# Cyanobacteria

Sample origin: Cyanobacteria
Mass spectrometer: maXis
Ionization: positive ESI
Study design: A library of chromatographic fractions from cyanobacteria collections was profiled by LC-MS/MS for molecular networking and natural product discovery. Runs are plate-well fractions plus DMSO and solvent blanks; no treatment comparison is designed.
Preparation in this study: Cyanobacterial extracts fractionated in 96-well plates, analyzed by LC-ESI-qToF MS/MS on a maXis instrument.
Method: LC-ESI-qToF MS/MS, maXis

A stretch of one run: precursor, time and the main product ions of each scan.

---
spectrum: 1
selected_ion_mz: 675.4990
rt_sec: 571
mzs: [176.037,181.020,182.106,226.949,271.052,395.423,407.137,456.361,487.187,549.279,569.357,584.229,588.266,633.426,648.195,671.464,672.466,673.477]
intensities: [44,42,40,39,43,43,44,40,44,44,44,45,54,47,44,83,100,91]

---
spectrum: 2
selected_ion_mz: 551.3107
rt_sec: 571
mzs: [133.983,307.933,311.292,330.267,375.145,420.895,433.238,447.213,464.319,476.212,491.251,492.243,493.263,494.049,502.223,519.872,548.340,549.249]
intensities: [38,39,69,38,49,42,51,41,40,39,46,57,45,39,47,49,100,60]

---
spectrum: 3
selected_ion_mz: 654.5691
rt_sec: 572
mzs: [311.294,312.297,465.227,479.241,503.238,507.276,537.245,551.268,552.267,565.275,566.286,567.291,568.289,593.274,620.905,637.484,638.492]
intensities: [100,24,5,12,4,4,5,8,4,6,21,8,6,6,4,12,5]

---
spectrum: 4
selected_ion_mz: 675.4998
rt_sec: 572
mzs: [455.214,515.252,523.200,529.257,555.233,565.283,566.284,573.242,584.236,585.237,587.259,588.268,615.259,642.423,643.243,672.464,673.245,673.307]
intensities: [19,17,17,28,18,31,17,22,50,17,40,100,18,18,21,49,31,21]

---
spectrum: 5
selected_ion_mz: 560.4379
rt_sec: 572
mzs: [137.139,178.108,195.117,196.097,201.164,220.932,241.125,269.876,289.945,298.278,323.245,345.237,449.791,489.292,545.445,557.403,557.507,558.407]
intensities: [30,22,22,30,24,43,23,30,26,24,36,24,24,33,34,100,27,62]

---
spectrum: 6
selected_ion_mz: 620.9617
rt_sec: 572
mzs: [177.089,205.041,211.149,226.948,274.219,283.268,292.083,293.077,520.575,541.826,545.248,579.366,589.342,617.450,618.449,618.519,619.313,619.458]
intensities: [12,7,8,7,7,7,8,8,7,10,11,9,7,100,28,8,9,12]

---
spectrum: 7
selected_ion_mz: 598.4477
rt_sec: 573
mzs: [207.097,222.066,311.290,312.300,313.307,372.375,376.684,419.291,461.275,511.385,551.339,554.985,587.397,588.898,595.384,595.726,595.920,596.448]
intensities: [4,4,4,6,4,4,6,6,4,4,5,4,7,5,9,5,8,100]

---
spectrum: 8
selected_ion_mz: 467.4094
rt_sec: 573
mzs: [178.980,242.285,243.209,297.241,298.274,299.272,303.043,315.027,332.832,364.282,379.225,385.283,386.311,397.458,452.272,465.348,465.378,465.773]
intensities: [58,49,51,47,100,49,44,48,68,48,51,51,73,63,60,47,62,47]

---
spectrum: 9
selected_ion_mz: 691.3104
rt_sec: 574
mzs: [110.022,197.976,214.158,216.922,275.056,338.925,377.283,379.125,391.195,433.164,474.931,481.781,615.396,625.417,658.483,659.275,688.544,689.503]
intensities: [60,53,90,58,53,58,53,73,53,58,57,54,67,62,67,65,57,100]

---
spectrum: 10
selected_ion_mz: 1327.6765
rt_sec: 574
mzs: [135.072,226.955,362.162,499.455,541.400,587.264,589.253,622.137,627.270,643.265,644.254,675.276,676.279,677.287,826.820,889.752,982.428,1009.525]
intensities: [5,7,5,4,5,5,6,5,4,12,6,100,65,11,4,5,5,5]

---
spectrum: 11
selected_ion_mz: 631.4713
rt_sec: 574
mzs: [161.128,180.150,226.956,303.206,331.251,356.275,362.926,400.865,430.909,498.903,598.395,598.895,599.402,628.507,629.355,629.411,629.555,629.908]
intensities: [45,44,82,41,39,39,90,39,43,43,67,67,56,49,52,100,49,67]

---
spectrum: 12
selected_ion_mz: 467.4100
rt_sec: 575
mzs: [118.967,161.133,184.892,186.123,195.064,226.947,270.315,309.296,350.962,365.271,387.246,397.363,411.242,417.712,429.428,464.380,465.308,465.816]
intensities: [71,79,65,67,73,67,86,71,83,100,70,87,83,71,81,100,71,67]

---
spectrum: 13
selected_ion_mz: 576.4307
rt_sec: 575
mzs: [133.087,155.105,164.924,232.132,265.160,275.201,276.146,296.233,314.275,401.224,449.251,475.759,543.439,546.384,565.379,572.421,573.425,574.430]
intensities: [14,13,12,11,11,12,13,13,11,11,11,13,11,11,22,26,100,32]

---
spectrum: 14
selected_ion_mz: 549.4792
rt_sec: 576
mzs: [311.293,312.297,313.304,365.206]
intensities: [100,28,7,7]

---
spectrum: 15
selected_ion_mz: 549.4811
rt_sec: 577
mzs: [311.295,312.298,313.299,355.319,365.211,547.367]
intensities: [100,22,15,5,6,4]

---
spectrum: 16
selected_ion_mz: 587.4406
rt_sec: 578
mzs: [69.937,142.938,145.123,199.123,214.151,226.950,356.189,419.426,482.419,539.023,554.374,554.869,555.370,555.882,584.365,584.481,585.431,585.464]
intensities: [33,42,34,34,30,36,30,32,32,40,95,100,35,39,35,30,46,63]

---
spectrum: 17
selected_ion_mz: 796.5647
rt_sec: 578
mzs: [97.103,100.076,137.132,159.129,184.074,218.140,222.939,254.043,266.998,354.217,391.058,581.363,607.371,620.578,651.263,792.548,793.546,794.904]
intensities: [46,32,35,42,81,34,32,32,34,38,33,46,100,33,41,74,55,35]

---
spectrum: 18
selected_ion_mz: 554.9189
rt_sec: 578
mzs: [254.135,270.181,271.261,365.212,366.215,367.213,376.746,397.197,399.198,438.265,459.252,543.377,551.901,552.427,553.228,553.288,553.382,553.419]
intensities: [23,22,25,27,27,30,22,26,33,22,26,22,30,100,23,25,67,52]

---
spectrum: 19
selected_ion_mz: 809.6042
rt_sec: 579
mzs: [158.965,184.073,207.112,226.953,260.203,271.146,291.189,352.133,466.207,482.248,497.304,517.369,536.904,553.243,644.465,805.494,806.508,807.514]
intensities: [12,100,16,17,14,12,12,12,14,14,23,13,15,14,14,16,35,29]

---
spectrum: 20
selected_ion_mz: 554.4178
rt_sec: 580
mzs: [105.068,139.124,153.060,210.115,283.301,330.243,334.193,365.206,367.205,483.372,484.370,536.983,551.491,551.631,551.720,552.340,552.372,552.794]
intensities: [38,39,43,52,44,100,63,98,60,50,64,41,57,57,52,69,44,39]

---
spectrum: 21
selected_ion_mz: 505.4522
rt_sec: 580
mzs: [142.938,226.953,311.294,312.296,313.308]
intensities: [5,5,100,25,8]

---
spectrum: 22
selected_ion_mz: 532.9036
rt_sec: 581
mzs: [134.094,320.186,320.674,465.205,496.369,507.261,521.869,528.393,529.398,530.398,530.886,531.327,531.396]
intensities: [5,5,5,8,4,4,14,6,100,49,5,7,11]

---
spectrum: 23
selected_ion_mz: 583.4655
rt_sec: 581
mzs: [131.083,143.067,214.144,270.242,291.179,317.193,321.174,327.250,341.171,379.914,387.293,473.311,506.900,518.198,580.617,580.900,581.257,581.367]
intensities: [63,57,100,91,60,61,73,52,65,61,57,60,58,58,56,60,57,58]

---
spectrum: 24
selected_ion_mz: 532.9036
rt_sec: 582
mzs: [166.088,226.956,232.132,329.241,336.264,394.367,395.234,426.400,466.242,499.424,521.369,521.859,528.427,529.400,529.888,530.204,530.398,530.891]
intensities: [17,18,15,26,14,14,17,14,18,17,15,18,22,97,27,16,100,24]

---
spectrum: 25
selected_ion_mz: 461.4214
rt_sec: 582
mzs: [147.937,158.991,172.985,184.898,226.956,299.283,311.293,312.298,312.686,313.302,329.244,393.194,397.253,401.237,459.208,459.341]
intensities: [6,6,6,7,9,6,100,39,5,13,7,6,7,8,7,4]

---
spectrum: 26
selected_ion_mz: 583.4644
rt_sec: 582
mzs: [99.985,109.099,136.016,188.146,214.151,227.955,270.250,317.196,362.930,383.310,387.231,452.387,488.307,507.264,549.398,564.363,581.364,581.874]
intensities: [54,63,58,61,94,54,100,64,57,55,54,53,60,54,53,53,59,53]

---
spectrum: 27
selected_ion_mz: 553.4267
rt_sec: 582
mzs: [232.123,308.272,330.238,334.185,350.182,365.206,366.206,367.200,368.212,394.327,416.282,483.365,484.368,518.341,533.305,550.627,551.265,551.352]
intensities: [58,52,74,56,56,100,73,84,52,62,67,92,55,56,54,54,85,53]

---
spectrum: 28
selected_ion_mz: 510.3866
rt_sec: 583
mzs: [148.000,155.182,166.086,254.125,343.236,358.668,373.203,373.712,374.247,398.237,418.449,439.350,443.220,478.777,499.350,507.302,507.470,508.581]
intensities: [28,34,31,25,28,30,56,28,29,26,27,30,27,27,43,27,33,100]

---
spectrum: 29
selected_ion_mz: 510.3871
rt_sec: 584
mzs: [141.162,188.102,190.124,210.112,231.118,242.155,276.158,373.214,373.725,420.691,499.356,499.841,500.372,507.864,508.325,508.360,508.552,508.585]
intensities: [28,26,29,45,28,29,29,54,31,26,39,30,26,63,26,32,68,100]

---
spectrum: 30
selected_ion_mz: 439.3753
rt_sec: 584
mzs: [123.124,124.109,194.101,226.950,244.125,265.245,270.914,300.268,305.076,314.134,329.248,397.387,399.204,423.417,436.177,436.364,437.235,437.333]
intensities: [32,25,31,38,31,34,24,27,27,31,27,26,22,43,29,27,100,29]
